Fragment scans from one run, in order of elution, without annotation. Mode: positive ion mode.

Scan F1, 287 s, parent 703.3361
mz = [343.1673, 344.1732, 453.1643, 454.1714, 455.1810, 578.2511, 579.2544, 580.2618, 593.3321, 703.3320]
intensity = [22, 29, 40, 44, 51, 100, 42, 21, 45, 48]

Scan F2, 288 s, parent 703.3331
mz = [343.1639, 344.1723, 453.1636, 454.1723, 455.1782, 578.2490, 579.2546, 580.2635, 593.3330, 703.3337]
intensity = [24, 39, 37, 27, 52, 100, 38, 58, 71, 44]

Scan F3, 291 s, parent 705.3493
mz = [343.1647, 455.1806, 456.1874, 457.1962, 578.2484, 580.2642, 581.2684, 582.2782, 703.3342, 705.3490]
intensity = [10, 45, 32, 14, 21, 100, 49, 23, 15, 61]

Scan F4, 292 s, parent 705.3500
mz = [292.1179, 455.1806, 456.1889, 457.1933, 578.2496, 579.2542, 580.2656, 581.2678, 582.2745, 705.3487]
intensity = [8, 32, 28, 10, 13, 6, 100, 35, 17, 53]

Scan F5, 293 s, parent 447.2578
mz = [126.0898, 136.0599, 137.0443, 139.0504, 151.1135, 180.1025, 253.1948, 277.2177, 295.2282, 431.2619]
intensity = [6, 12, 100, 11, 5, 5, 5, 7, 11, 6]

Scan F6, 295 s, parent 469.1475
mz = [177.0493, 198.9634, 242.9525, 247.0545, 313.0318, 314.0348, 355.0786, 357.0207, 358.0199, 469.1466]
intensity = [19, 65, 16, 9, 91, 15, 12, 70, 7, 100]

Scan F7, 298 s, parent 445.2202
mz = [95.0839, 137.0453, 138.0461, 191.1025, 237.0740, 293.2104, 299.1440, 301.1379, 346.1901, 429.2454]
intensity = [6, 100, 7, 12, 11, 19, 6, 7, 10, 9]

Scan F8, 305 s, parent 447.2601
mz = [133.1037, 137.0448, 138.0471, 237.0715, 320.1773, 429.2454, 430.2608, 445.2484, 445.3039, 447.2636]
intensity = [6, 100, 8, 4, 4, 12, 7, 3, 25, 5]

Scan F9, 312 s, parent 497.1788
mz = [198.9624, 205.0793, 242.9534, 275.0876, 341.0629, 342.0672, 355.0791, 385.0540, 386.0561, 497.1777]
intensity = [40, 15, 16, 6, 84, 8, 7, 33, 10, 100]

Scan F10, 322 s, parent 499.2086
mz = [133.1005, 142.9376, 161.1332, 175.1485, 198.9655, 311.0891, 341.0621, 385.0575, 420.2517, 497.1767]
intensity = [6, 100, 7, 4, 7, 3, 11, 7, 4, 22]

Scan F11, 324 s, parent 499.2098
mz = [134.1054, 142.9371, 161.1322, 175.1474, 198.9644, 242.9542, 341.0668, 385.0547, 497.1787, 497.2835]
intensity = [6, 100, 7, 4, 10, 6, 20, 19, 31, 5]

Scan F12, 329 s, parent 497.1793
mz = [142.9378, 198.9641, 205.0788, 242.9547, 341.0630, 342.0665, 355.0781, 385.0547, 386.0589, 497.1797]
intensity = [61, 45, 26, 17, 61, 15, 11, 71, 10, 100]

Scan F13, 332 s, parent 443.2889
mz = [109.0978, 119.0853, 152.1415, 175.1481, 243.0461, 299.0599, 333.1766, 369.1912, 443.2899]
intensity = [6, 5, 5, 5, 7, 12, 5, 5, 100]

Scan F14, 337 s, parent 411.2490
mz = [119.0836, 145.1006, 213.1654, 322.3073, 368.2383, 390.2943, 393.3822, 394.3843, 409.3092, 411.2504]
intensity = [2, 1, 2, 5, 1, 2, 2, 1, 1, 100]

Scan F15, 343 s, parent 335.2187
mz = [123.0922, 137.0250, 165.1292, 293.2983, 294.2439, 321.2914, 335.2187]
intensity = [2, 2, 2, 4, 3, 21, 100]

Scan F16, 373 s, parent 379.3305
mz = [138.0781, 151.0876, 317.1744, 318.1829, 331.1653, 333.3222, 361.3208, 362.3243, 363.3261, 379.3347]
intensity = [5, 4, 10, 10, 5, 6, 100, 32, 6, 13]

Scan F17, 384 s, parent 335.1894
mz = [97.9696, 153.0215, 279.0822, 317.1793, 318.1816, 319.1809, 331.1323, 335.1865]
intensity = [4, 4, 5, 100, 13, 5, 6, 70]

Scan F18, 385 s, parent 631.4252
mz = [317.1781, 318.1815, 319.1826, 333.2039, 335.1880, 336.1919, 337.1915, 353.1997, 354.2030, 595.4064]
intensity = [100, 18, 2, 8, 88, 21, 3, 27, 8, 2]

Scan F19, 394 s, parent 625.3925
mz = [393.9694, 415.9709, 455.9876, 475.9942, 477.9901, 540.0055, 558.0174, 622.0282, 623.0330, 625.3924]
intensity = [3, 2, 2, 2, 4, 10, 2, 69, 18, 100]

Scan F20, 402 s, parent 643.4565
mz = [136.9200, 293.2067, 317.2082, 333.1712, 343.2155, 349.1438, 349.2347, 350.2363, 355.2155, 366.2023]
intensity = [3, 3, 22, 4, 4, 3, 100, 22, 4, 5]

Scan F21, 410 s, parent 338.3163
mz = [81.0713, 131.0833, 268.2994, 269.3023, 296.2564, 310.3192, 336.2715, 338.3148]
intensity = [4, 5, 100, 20, 7, 4, 6, 70]

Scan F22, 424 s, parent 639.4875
mz = [321.2103, 337.2064, 337.2675, 339.2204, 340.2231, 357.2316, 358.2366, 375.2381, 376.2477, 639.4852]
intensity = [36, 3, 4, 100, 18, 61, 11, 10, 3, 18]

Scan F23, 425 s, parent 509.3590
mz = [95.0855, 109.0494, 134.0450, 151.0718, 152.0553, 153.0511, 191.1085, 338.3038, 356.3163, 509.3617]
intensity = [3, 3, 4, 100, 61, 4, 4, 8, 3, 27]

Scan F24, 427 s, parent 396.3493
mz = [83.0830, 98.9830, 114.1014, 132.1124, 155.0079, 155.0693, 293.1795]
intensity = [37, 38, 98, 100, 46, 36, 28]

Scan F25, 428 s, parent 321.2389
mz = [133.0997, 321.2381]
intensity = [5, 100]

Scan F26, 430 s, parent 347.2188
mz = [347.2184, 347.3410]
intensity = [31, 100]

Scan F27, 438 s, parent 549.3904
mz = [150.0639, 191.1030, 192.1056, 549.3902]
intensity = [3, 100, 10, 30]

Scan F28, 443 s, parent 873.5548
mz = [305.2469, 306.2479, 307.2549, 317.2051, 873.5563]
intensity = [1, 1, 1, 1, 100]

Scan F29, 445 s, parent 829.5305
mz = [306.2481, 401.3058, 566.5613, 829.5295]
intensity = [1, 1, 1, 100]

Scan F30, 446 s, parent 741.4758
mz = [323.1956, 741.4768]
intensity = [1, 100]

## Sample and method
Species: Homo sapiens
MS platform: maXis
Preparation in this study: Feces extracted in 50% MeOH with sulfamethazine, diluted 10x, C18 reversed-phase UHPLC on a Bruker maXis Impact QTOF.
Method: C18 RP-UHPLC, Bruker maXis Impact
Material: feces
Treatment: no buffer
Extract: 50% methanol
Clinical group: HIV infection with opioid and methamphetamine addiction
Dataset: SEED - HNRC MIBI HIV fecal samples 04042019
